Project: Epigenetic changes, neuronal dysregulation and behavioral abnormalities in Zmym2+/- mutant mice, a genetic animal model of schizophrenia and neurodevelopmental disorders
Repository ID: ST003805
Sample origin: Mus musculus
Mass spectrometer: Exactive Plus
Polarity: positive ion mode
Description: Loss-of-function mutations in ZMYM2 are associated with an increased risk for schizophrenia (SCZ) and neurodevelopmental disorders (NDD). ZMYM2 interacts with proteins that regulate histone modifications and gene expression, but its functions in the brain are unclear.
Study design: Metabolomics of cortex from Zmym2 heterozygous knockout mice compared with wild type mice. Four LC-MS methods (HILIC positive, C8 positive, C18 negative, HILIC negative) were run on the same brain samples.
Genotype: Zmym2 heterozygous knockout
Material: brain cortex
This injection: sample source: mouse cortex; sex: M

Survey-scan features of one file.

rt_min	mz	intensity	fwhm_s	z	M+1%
4.73	439.342	8.8e4	11	-	-
4.73	267.268	9.6e4	5	-	-
4.74	328.321	3.9e5	4	1	23
4.74	393.222	1.1e5	3	-	-
4.74	440.374	1.1e5	8	-	-
4.74	307.261	1.1e5	6	-	-
4.74	350.303	2.9e5	3	1	25
4.74	410.213	2.9e5	3	1	22
4.74	229.216	2.8e5	3	1	17
4.74	456.369	1.9e5	23	1	31
4.75	310.310	1.4e5	3	-	-
4.75	283.311	2.8e5	3	1	26
4.75	387.206	9.3e4	3	-	-
4.75	495.191	8.9e4	3	-	-
4.75	273.221	7.3e4	3	-	-
4.76	540.324	1.4e5	3	-	-
4.76	243.232	8.6e4	3	-	-
4.77	520.341	4.0e5	3	1	28
4.77	362.211	1.2e5	3	1	25
4.77	250.086	3.0e5	3	1	22
4.77	384.194	1.7e5	3	-	-
4.77	384.260	1.7e5	6	1	25
4.77	237.221	1.5e5	7	-	-
4.77	393.254	1.5e5	3	-	-
4.77	686.440	8.7e4	2	1	53
4.77	283.263	3.9e5	6	1	19
4.78	323.256	2.0e5	5	1	21
4.78	265.253	1.4e5	5	-	-
4.78	395.277	1.4e5	3	-	-
4.78	297.279	8.8e4	6	-	-
4.79	342.337	8.5e4	5	-	-
4.79	253.214	1.3e5	4	-	-
4.80	331.149	9.7e4	3	-	-
4.80	370.368	9.5e4	7	-	-
4.80	402.322	9.0e4	6	-	-
4.81	275.087	2.6e5	3	-	-
4.81	385.295	8.0e4	6	-	-
4.81	367.284	7.2e4	9	-	-
4.81	306.300	7.0e4	7	-	-
4.81	275.258	6.6e5	3	1	17
4.81	518.322	3.7e5	3	1	28
4.81	648.469	2.4e5	6	1	34
4.81	340.285	1.9e5	6	-	-
4.81	692.495	1.6e5	6	1	39
4.81	688.521	1.4e5	3	1	52
4.81	676.464	1.4e5	3	1	44
4.81	423.309	1.2e5	4	-	-
4.81	720.490	1.0e5	3	-	-
4.81	457.400	9.8e4	3	1	37
4.81	732.547	8.9e4	3	1	36
4.81	530.348	8.1e4	3	-	-
4.81	313.177	6.9e4	3	-	-
4.81	384.311	6.8e5	7	1	24
4.81	600.469	4.6e5	3	1	37
4.81	337.201	3.7e5	3	1	23
4.81	604.443	3.5e5	7	-	-
4.81	644.495	2.5e5	3	1	37
4.81	632.438	1.9e5	3	1	40
4.81	292.285	1.3e5	3	-	-
4.81	736.521	1.1e5	5	-	-
4.81	554.288	1.0e5	3	1	42
4.81	351.180	7.4e4	3	-	-
4.82	560.416	4.3e5	6	-	-
4.82	588.411	2.6e5	3	1	46
4.82	344.316	1.4e5	9	1	25
4.82	360.347	8.5e4	3	-	-
4.82	467.280	7.9e4	4	1	37
4.82	524.299	7.7e4	3	-	-
4.82	363.310	5.7e5	3	1	22
4.82	523.246	2.2e5	3	1	30
4.82	584.396	1.4e5	3	1	41
4.82	454.293	1.2e5	3	-	-
4.82	328.293	7.8e4	6	-	-
4.82	603.300	7.0e4	4	-	-
4.83	319.285	7.0e5	3	1	20
4.83	336.311	6.7e5	3	1	24
4.83	312.363	6.3e5	3	1	23
4.83	516.390	5.9e5	7	1	36
4.83	407.337	1.9e5	3	1	22
4.83	355.285	1.8e5	3	-	-
4.83	335.256	1.7e5	12	-	-
4.83	411.311	1.3e5	7	-	-
4.83	605.446	1.2e5	6	-	-
4.83	558.380	1.1e5	3	-	-
4.83	288.922	8.2e4	38	-	-
4.83	411.172	7.0e4	4	-	-
4.83	544.384	3.3e5	3	1	37
4.83	402.395	3.2e5	3	1	28
4.83	561.420	1.6e5	7	1	25
4.84	327.290	3.8e5	6	-	-
4.84	367.246	2.6e5	6	-	-
4.84	377.267	1.0e5	5	-	-
4.84	528.311	9.3e4	2	-	-
4.84	305.248	9.2e4	4	-	-
4.84	454.389	7.4e4	20	-	-
4.84	286.274	1.3e5	6	-	-
4.84	444.299	8.6e4	2	-	-
4.85	500.359	4.6e5	3	1	30
4.85	364.342	7.0e4	2	-	-
4.85	426.358	5.7e5	4	1	29
4.85	456.332	4.8e5	4	1	26
4.85	327.253	2.5e5	6	1	28
4.86	436.364	9.0e4	8	-	-
4.86	369.300	3.3e5	4	1	17
4.86	351.290	1.8e5	5	-	-
4.86	242.248	1.5e5	5	1	26
4.86	295.264	1.3e5	14	-	-
4.86	480.390	8.3e4	7	1	36
4.86	421.341	2.8e5	3	1	27
4.86	333.279	1.1e5	4	-	-
4.86	526.411	1.1e5	56	-	-
4.87	399.359	6.8e5	4	1	27
4.87	412.306	3.0e5	4	-	-
4.87	315.253	8.0e4	3	-	-
4.87	353.305	2.0e5	4	1	24
4.88	358.241	4.1e5	3	1	25
4.88	363.197	1.6e5	3	1	22
4.88	370.332	1.5e5	4	-	-
4.88	434.312	1.2e5	3	-	-
4.88	546.356	9.7e4	3	1	47
4.88	385.178	1.5e5	3	1	24
4.88	451.149	9.3e4	29	-	-
4.88	413.310	8.3e4	3	-	-
4.89	488.326	1.1e5	3	1	29
4.89	340.321	8.9e4	3	-	-
4.89	243.942	7.4e4	54	-	-
4.90	236.084	7.0e4	2	-	-
4.90	532.352	1.3e5	3	-	-
4.90	298.347	1.1e5	3	1	25
4.90	452.395	8.1e4	3	-	-
4.92	374.303	1.9e5	4	1	23
4.92	309.240	1.4e5	3	-	-
4.92	352.321	3.9e5	4	1	24
4.92	269.248	2.8e5	4	1	18
4.93	414.358	2.3e5	5	-	-
4.93	586.310	1.9e5	3	-	-
4.93	237.221	1.7e5	4	1	23
4.93	576.378	8.5e4	3	-	-
4.93	597.283	7.1e4	2	-	-
4.93	478.329	7.0e4	5	-	-
4.93	255.232	2.7e5	5	1	23
4.93	272.259	1.5e5	4	-	-
4.93	534.297	1.3e5	3	1	31
4.94	603.300	3.5e5	3	1	32
4.94	277.214	1.1e5	4	-	-
4.95	324.290	1.1e5	3	-	-
4.95	300.290	3.1e5	4	1	19
4.96	343.285	1.5e5	4	1	26
4.96	346.296	1.7e5	4	-	-
4.96	357.300	1.5e5	4	1	30
4.96	322.272	1.1e5	4	-	-
4.96	476.275	1.1e5	3	-	-
4.96	402.216	1.0e5	8	-	-
4.97	369.384	1.6e5	3	1	25
4.97	329.269	1.6e5	9	-	-
4.98	351.251	3.0e5	5	1	23
4.98	464.359	2.7e5	3	-	-
4.98	315.253	2.0e5	3	-	-
4.98	384.384	1.1e5	6	1	25
4.98	352.283	8.0e4	7	-	-
4.98	344.353	2.7e5	4	1	20
4.98	546.357	1.5e5	3	1	40
4.99	544.338	3.7e5	3	1	30
4.99	280.264	1.3e5	9	-	-
4.99	270.316	1.1e5	3	1	24
4.99	465.362	9.4e4	4	-	-
5.00	481.313	1.4e5	3	-	-
5.00	366.298	1.4e5	3	1	25
5.00	409.332	1.1e5	6	-	-
5.00	236.084	8.2e4	7	-	-
5.01	430.390	5.1e5	3	1	30
5.01	470.384	1.8e5	37	-	-
5.01	344.316	1.6e5	7	-	-
5.01	400.379	2.7e5	5	-	-
5.01	302.246	7.6e4	8	-	-
5.02	480.309	4.7e5	3	-	-
5.02	223.064	1.2e5	4	-	-
5.02	299.258	7.2e5	3	1	21
5.02	425.288	6.1e5	3	1	22
5.02	461.359	4.8e5	3	1	27
5.02	355.225	3.2e5	3	-	-
5.02	434.348	2.8e5	3	1	30
5.02	450.322	2.7e5	12	-	-
5.02	348.311	1.3e5	4	1	30
5.02	655.514	9.1e4	2	1	43
5.03	552.334	5.2e5	3	1	34
5.03	425.266	2.1e5	3	1	30
5.03	334.295	2.2e5	3	1	17
5.03	658.510	1.3e5	6	-	-
5.03	702.537	9.7e4	5	1	38
5.03	455.277	8.8e4	17	-	-
5.03	434.299	7.3e4	9	-	-
5.03	615.488	7.1e4	7	-	-
5.04	490.338	8.2e4	3	-	-
5.04	311.295	1.0e5	5	-	-
5.05	614.484	1.9e5	7	-	-
5.05	336.326	1.5e5	4	1	30
5.05	443.244	1.4e5	3	1	24
5.05	451.325	7.3e4	10	-	-
5.06	401.267	7.0e5	3	1	25
5.06	433.295	2.1e5	14	-	-
5.06	330.301	1.5e5	9	1	20
5.06	376.319	1.2e5	5	-	-
5.06	438.289	1.2e5	3	-	-
5.06	379.284	1.6e5	3	1	20
5.06	338.342	8.0e4	4	-	-
5.07	395.316	9.2e4	4	-	-
5.08	416.338	9.7e4	8	1	33
5.08	267.230	7.3e4	7	-	-
5.09	374.363	5.9e5	3	1	25
5.09	510.356	3.9e5	3	1	25
5.09	372.348	8.7e4	4	-	-
5.09	399.311	7.4e4	19	-	-
5.09	372.384	1.0e5	3	-	-
5.10	322.272	4.3e5	4	1	19
5.10	341.305	3.7e5	7	1	24
5.10	349.271	1.7e5	7	1	22
5.10	535.355	7.2e4	3	-	-
5.10	570.458	3.0e5	8	1	35
5.10	327.290	2.5e5	7	1	21
5.10	309.279	1.0e5	7	1	26
5.10	236.059	8.1e4	27	-	-
5.10	526.432	6.3e5	7	1	32
5.10	311.256	2.9e5	5	1	17
5.10	369.300	1.8e5	5	-	-
5.10	487.304	9.6e4	10	-	-
5.10	388.394	9.4e4	3	1	33
5.11	544.338	6.9e5	4	1	30
5.11	289.274	2.3e5	3	1	22
5.11	377.327	2.1e5	4	-	-
5.11	572.372	1.3e5	3	1	47
5.11	358.332	1.2e5	7	1	22
5.11	403.128	9.9e4	4	1	27
5.11	306.300	7.3e4	3	-	-
5.11	629.315	7.0e4	4	1	35
5.11	350.327	3.2e5	9	1	22
5.11	386.327	9.2e4	4	-	-
5.12	394.353	5.8e5	8	1	23
5.12	383.316	4.2e5	4	1	26
5.12	333.300	2.4e5	4	1	21
5.12	476.395	1.8e5	3	1	38
5.12	520.422	7.5e4	4	1	50
5.12	388.343	1.5e5	4	1	22
5.13	432.369	2.5e5	3	1	29
5.13	480.309	5.7e5	4	1	25
5.13	530.325	4.9e5	3	1	34
5.13	365.305	2.0e5	4	1	27
5.14	405.298	1.7e5	4	1	26
5.14	377.267	1.5e5	4	1	26
5.14	347.295	9.4e4	4	-	-
5.14	348.275	8.4e4	5	-	-
5.14	252.046	2.9e5	30	-	-
5.15	491.329	3.7e5	3	1	27
5.15	469.346	1.0e5	3	-	-
5.15	236.084	8.3e4	13	-	-
5.16	376.319	8.8e4	4	-	-
5.17	463.131	5.9e5	3	1	43
5.17	480.158	3.6e5	3	1	37
5.17	297.083	2.4e5	3	-	-
5.17	385.379	1.7e5	4	1	24
5.17	354.337	1.3e5	4	-	-
5.17	494.173	9.6e4	3	1	45
5.17	223.064	2.2e5	3	-	-
5.17	445.121	2.0e5	3	1	38
5.17	457.293	1.3e5	11	-	-
5.20	270.279	2.0e5	3	1	20
5.20	427.304	1.3e5	4	1	28
5.21	572.372	8.5e4	3	1	41
5.22	683.544	4.1e5	2	1	47
5.22	568.355	1.0e5	3	-	-
5.22	349.238	2.2e5	6	-	-
5.22	371.220	8.9e4	5	-	-
5.22	679.419	8.2e4	3	1	47
5.23	617.315	9.9e4	3	-	-
5.24	325.274	8.9e4	5	-	-
5.24	365.267	2.5e5	4	1	20
5.24	360.311	2.5e5	4	1	23
5.24	357.300	2.1e5	4	1	21
5.24	343.285	1.7e5	5	-	-
5.24	374.327	1.1e5	5	1	29
5.24	480.346	9.2e4	5	1	35
5.24	408.368	7.5e4	5	-	-
5.25	371.316	2.3e5	5	1	24
5.26	337.271	5.1e5	2	1	20
5.26	311.256	2.7e5	2	1	19
5.26	329.194	1.3e5	2	-	-
5.27	346.332	1.1e5	3	-	-
5.27	347.315	1.0e5	3	-	-
5.28	298.282	1.9e5	3	-	-
5.28	438.298	6.6e5	3	1	23
5.28	326.306	3.0e5	3	-	-
5.28	498.416	2.4e5	11	-	-
5.28	432.226	2.0e5	1	-	-
5.28	506.231	1.8e5	1	-	-
5.28	482.361	1.7e5	2	-	-
5.28	385.346	1.6e5	1	-	-
5.28	367.335	1.4e5	1	-	-
5.28	265.253	1.4e5	4	-	-
5.28	596.489	9.3e4	2	-	-
5.29	484.400	3.3e5	6	1	31
5.29	465.279	3.0e5	1	-	-
5.29	442.390	2.1e5	7	-	-
5.29	568.457	1.9e5	2	-	-
5.29	582.473	1.6e5	2	-	-
5.29	528.426	1.4e5	6	-	-
5.29	548.371	2.5e5	3	-	-
5.29	489.241	1.8e5	1	-	-
5.29	626.499	1.6e5	1	-	-
5.29	601.335	1.6e5	1	-	-
5.30	668.347	4.1e5	2	-	-
5.31	371.239	6.1e5	2	-	-
5.31	690.533	4.6e5	2	-	-
5.31	685.577	7.2e5	3	-	-
5.31	763.508	6.8e5	3	-	-
5.31	364.333	5.5e5	2	-	-
5.31	289.274	4.9e5	3	-	-
5.31	688.581	4.5e5	3	-	-
5.31	989.565	6.4e5	3	-	-
5.31	526.315	5.5e5	2	-	-
5.32	439.248	4.4e5	7	-	-
5.32	354.338	3.7e5	3	-	-
5.32	760.534	4.2e5	2	-	-
5.33	374.307	6.6e5	5	-	-
5.34	847.481	3.1e5	4	-	-
5.34	283.283	4.0e5	3	-	-
5.34	489.242	2.2e5	3	-	-
5.35	244.264	2.5e5	3	-	-
5.35	523.222	2.4e5	5	-	-
5.36	353.237	3.5e5	4	-	-
5.36	388.324	3.3e5	2	-	-
5.36	338.342	3.6e5	3	-	-
5.36	353.231	2.5e5	3	-	-
5.36	455.374	2.5e5	3	-	-
5.36	528.427	1.8e5	4	-	-
5.37	483.225	2.9e5	3	-	-
5.37	317.325	2.8e5	36	-	-
5.37	432.227	2.5e5	5	-	-
5.37	237.222	1.2e5	3	-	-
5.37	444.369	1.8e5	8	-	-
5.37	454.390	1.8e5	2	-	-
5.37	468.406	1.3e5	4	-	-
5.37	668.510	1.2e5	2	-	-
5.37	281.247	1.0e5	3	-	-
5.38	340.394	4.6e5	3	1	28
5.38	524.372	2.2e5	3	-	-
5.38	323.295	2.1e5	2	-	-
5.38	354.292	1.6e5	3	-	-
5.38	598.469	1.5e5	3	-	-
5.38	355.321	4.1e5	4	1	24
5.38	506.232	2.0e5	3	-	-
5.38	441.358	1.6e5	4	-	-
5.38	256.264	1.6e5	26	-	-
5.38	378.335	1.3e5	2	-	-
5.39	341.306	4.3e5	3	-	-
5.39	363.288	2.9e5	3	-	-
5.39	628.500	2.1e5	3	-	-
5.39	458.385	1.6e5	10	-	-
5.39	365.306	1.6e5	3	-	-
5.39	411.225	1.5e5	2	-	-
5.39	286.311	1.2e5	14	-	-
5.39	511.360	1.1e5	2	-	-
5.39	481.314	9.9e4	3	-	-
5.39	484.400	3.8e5	5	-	-
5.39	383.316	2.8e5	5	-	-
5.39	405.298	2.0e5	2	-	-
5.39	400.343	2.0e5	3	-	-
5.39	433.295	1.7e5	9	-	-
5.39	370.295	1.7e5	2	-	-
5.39	551.213	1.3e5	1	-	-
5.39	449.324	1.1e5	7	-	-
5.39	371.327	1.0e5	3	-	-
5.39	437.363	1.0e5	4	-	-
5.39	513.435	9.7e4	3	-	-
5.39	435.346	8.7e4	5	-	-
5.39	355.284	2.2e5	3	-	-
5.39	430.889	7.8e4	7	-	-
5.40	584.473	2.6e5	2	1	48
5.40	540.447	2.4e5	3	1	45
5.40	482.421	8.7e4	3	-	-
5.40	414.358	2.5e5	5	1	33
5.40	502.374	1.5e5	33	-	-
5.40	441.321	9.6e4	2	-	-
5.41	419.315	4.3e5	5	-	-
5.41	303.289	3.1e5	4	1	25
5.41	458.189	9.8e4	3	-	-
5.41	468.390	9.2e4	2	-	-
5.41	526.411	8.4e4	5	-	-
5.41	452.395	3.1e5	3	1	30
5.41	379.321	3.1e5	3	1	36
5.41	496.421	2.9e5	3	1	31
5.41	476.359	1.7e5	3	-	-
5.41	320.316	1.7e5	3	-	-
5.41	367.195	1.7e5	2	-	-
5.41	353.341	1.6e5	3	-	-
5.41	391.342	1.1e5	4	-	-
5.41	330.300	9.0e4	4	-	-
5.41	556.422	7.4e4	7	-	-
5.42	428.374	3.5e5	5	1	36
5.42	408.368	2.9e5	4	1	34
5.42	329.248	2.7e5	4	1	32
